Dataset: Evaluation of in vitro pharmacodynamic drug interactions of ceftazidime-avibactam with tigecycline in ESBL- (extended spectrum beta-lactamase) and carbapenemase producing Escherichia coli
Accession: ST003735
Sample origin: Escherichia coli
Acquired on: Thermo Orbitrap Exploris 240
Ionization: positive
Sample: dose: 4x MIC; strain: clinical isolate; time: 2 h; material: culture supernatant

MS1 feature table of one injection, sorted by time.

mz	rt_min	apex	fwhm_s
199.1440	1.06	2.4e6	19
681.4517	1.06	1.0e6	16
631.4383	1.06	9.1e5	12
665.4198	1.06	6.4e5	6
242.1863	1.07	4.2e6	24
314.2073	1.07	3.8e6	21
338.2048	1.07	1.9e6	24
354.1788	1.07	1.2e6	18
327.2107	1.07	7.2e5	18
336.1917	1.09	1.7e6	20
263.1425	1.09	1.3e6	14
544.3702	1.09	9.0e5	15
88.1120	1.12	1.0e6	30
172.0968	1.13	8.6e5	37
90.0548	1.18	3.4e6	9
155.0814	1.18	1.9e6	19
166.0862	1.21	5.2e6	9
120.0807	1.26	1.2e6	6
594.3975	1.30	7.7e5	33
90.0548	1.33	2.6e6	5
90.0548	1.36	2.7e6	9
566.3656	1.36	7.1e5	29
251.1569	1.39	7.7e5	19
332.3310	1.42	7.8e6	29
354.2386	1.42	9.7e5	5
305.3030	1.42	9.6e5	24
347.2326	1.42	6.5e5	5
252.1475	1.44	1.3e6	19
315.2277	1.44	9.3e5	5
340.2229	1.46	6.2e6	4
370.2699	1.46	3.4e6	6
341.2069	1.46	6.3e5	5
297.2171	1.47	1.9e6	5
251.1586	1.47	7.0e5	24
251.1434	1.47	6.2e5	7
304.2997	1.49	4.0e6	22
301.2120	1.49	3.1e6	6
327.1913	1.49	1.1e6	6
359.2175	1.49	1.0e6	4
400.2806	1.49	7.3e5	5
154.0862	1.52	5.3e6	19
356.2542	1.52	4.6e6	4
195.1127	1.52	2.8e6	5
365.1859	1.52	1.9e6	4
147.1127	1.52	1.0e6	70
239.1490	1.52	6.8e5	8
313.1545	1.52	6.6e5	5
368.2542	1.53	5.9e6	5
144.1018	1.53	5.0e6	4
287.1964	1.53	4.3e6	5
325.1756	1.53	2.5e6	4
467.3226	1.53	1.9e6	5
357.2019	1.53	1.1e6	4
112.1120	1.53	9.2e5	5
386.2648	1.53	8.0e5	5
191.1542	1.55	5.6e6	4
331.2015	1.55	4.5e6	5
363.2277	1.55	2.2e6	4
321.1808	1.55	1.7e6	5
453.3069	1.55	1.7e6	5
339.1703	1.55	1.2e6	4
181.1335	1.55	1.2e6	5
372.2493	1.55	1.1e6	5
397.2120	1.55	1.1e6	4
335.1965	1.55	9.9e5	5
349.2120	1.55	9.8e5	5
362.2067	1.55	6.3e5	6
388.2227	1.55	6.2e5	4
192.1019	1.56	6.7e6	4
213.1234	1.56	6.2e6	4
261.1233	1.56	5.6e6	4
243.1703	1.56	4.7e6	4
202.0862	1.56	3.2e6	4
177.1386	1.56	2.6e6	6
273.1808	1.56	2.5e6	4
288.2896	1.56	1.8e6	4
311.1600	1.56	1.7e6	4
239.1390	1.56	1.6e6	10
294.1811	1.56	1.4e6	4
370.2336	1.56	1.4e6	4
247.1111	1.56	1.2e6	4
402.2387	1.56	1.1e6	4
167.0814	1.56	1.0e6	5
195.1226	1.56	9.4e5	8
277.1545	1.56	8.4e5	5
384.2493	1.56	8.2e5	4
343.1863	1.56	6.9e5	4
392.2157	1.56	6.7e5	3
179.1542	1.56	6.5e5	4
163.1229	1.58	1.6e6	7
373.1969	1.60	1.1e6	6
243.1492	1.61	2.1e6	6
171.1128	1.61	1.2e6	6
86.0600	1.61	8.9e5	5
381.1631	1.63	1.3e6	4
170.1175	1.63	1.0e6	6
397.1371	1.63	1.0e6	5
603.3596	1.64	2.6e6	4
515.3437	1.64	2.3e6	4
359.2176	1.64	1.7e6	4
280.1655	1.64	1.7e6	6
137.1072	1.64	1.6e6	8
341.1706	1.64	9.1e5	5
297.1808	1.64	7.2e5	4
257.1495	1.66	6.7e6	5
271.1652	1.66	4.8e6	6
243.1703	1.66	3.6e6	4
358.2336	1.66	2.4e6	6
329.2070	1.66	2.2e6	5
501.3280	1.66	1.6e6	6
169.0971	1.66	1.1e6	7
279.1325	1.66	1.0e6	6
140.0705	1.66	6.5e5	6
340.2230	1.67	7.4e6	4
552.3389	1.67	6.0e6	3
315.1913	1.67	4.5e6	4
345.2019	1.67	4.4e6	4
414.2598	1.67	2.8e6	4
416.2391	1.67	2.7e6	5
363.1913	1.67	1.9e6	4
402.2386	1.67	1.9e6	4
420.2492	1.67	1.8e6	3
228.1230	1.67	1.2e6	4
285.1808	1.67	9.9e5	6
354.2023	1.67	9.3e5	4
425.2758	1.67	9.1e5	7
589.3798	1.67	8.4e5	5
430.2547	1.67	8.2e5	5
549.3281	1.67	6.9e5	5
386.2285	1.69	8.2e6	3
360.1915	1.69	8.0e6	4
197.1284	1.69	7.6e6	5
324.1917	1.69	7.1e6	4
225.1233	1.69	6.8e6	4
247.1111	1.69	6.7e6	5
183.0916	1.69	6.7e6	4
328.1867	1.69	6.6e6	5
291.1337	1.69	6.5e6	4
355.1651	1.69	5.9e6	4
274.1761	1.69	5.3e6	3
390.2023	1.69	5.2e6	3
334.1761	1.69	5.1e6	5
344.2179	1.69	5.0e6	5
261.0903	1.69	4.8e6	3
72.0807	1.69	4.6e6	32
343.1865	1.69	4.3e6	4
484.2654	1.69	3.7e6	3
338.2073	1.69	3.6e6	4
457.2655	1.69	3.6e6	3
598.3441	1.69	3.2e6	3
261.1268	1.69	3.2e6	3
370.1971	1.69	3.0e6	4
326.1709	1.69	2.8e6	4
172.0968	1.69	2.7e6	4
298.1184	1.69	2.7e6	6
293.1493	1.69	2.6e6	5
301.1756	1.69	2.5e6	4
330.2023	1.69	2.5e6	3
602.2850	1.69	2.5e6	3
312.1916	1.69	2.5e6	4
208.0967	1.69	2.4e6	4
371.2289	1.69	2.4e6	4
288.1917	1.69	2.3e6	6
570.3491	1.69	2.2e6	6
600.3603	1.69	2.2e6	4
277.1545	1.69	2.2e6	4
305.1490	1.69	2.2e6	5
402.2236	1.69	2.2e6	4
424.2442	1.69	2.1e6	5
420.1933	1.69	2.1e6	3
600.3963	1.69	2.0e6	5
377.1705	1.69	2.0e6	4
167.0814	1.69	2.0e6	4
365.1704	1.69	1.9e6	4
468.2342	1.69	1.9e6	4
400.2441	1.69	1.9e6	4
411.2601	1.69	1.9e6	5
378.1480	1.69	1.8e6	4
372.2129	1.69	1.7e6	6
404.2180	1.69	1.7e6	4
337.1757	1.69	1.5e6	6
349.1758	1.69	1.5e6	3
157.0971	1.69	1.4e6	6
347.1963	1.69	1.4e6	3
556.3332	1.69	1.4e6	3
323.1601	1.69	1.3e6	3
346.1762	1.69	1.3e6	4
329.1706	1.69	1.3e6	19
313.1756	1.69	1.3e6	5
216.1423	1.69	1.3e6	5
325.1757	1.69	1.2e6	5
296.1967	1.69	1.2e6	5
372.1915	1.69	1.2e6	3
364.1843	1.69	1.1e6	6
182.0811	1.69	1.1e6	11
158.0811	1.69	1.1e6	5
214.1074	1.69	1.1e6	5
331.1863	1.69	1.1e6	5
308.1608	1.69	1.1e6	5
273.1271	1.69	1.1e6	5
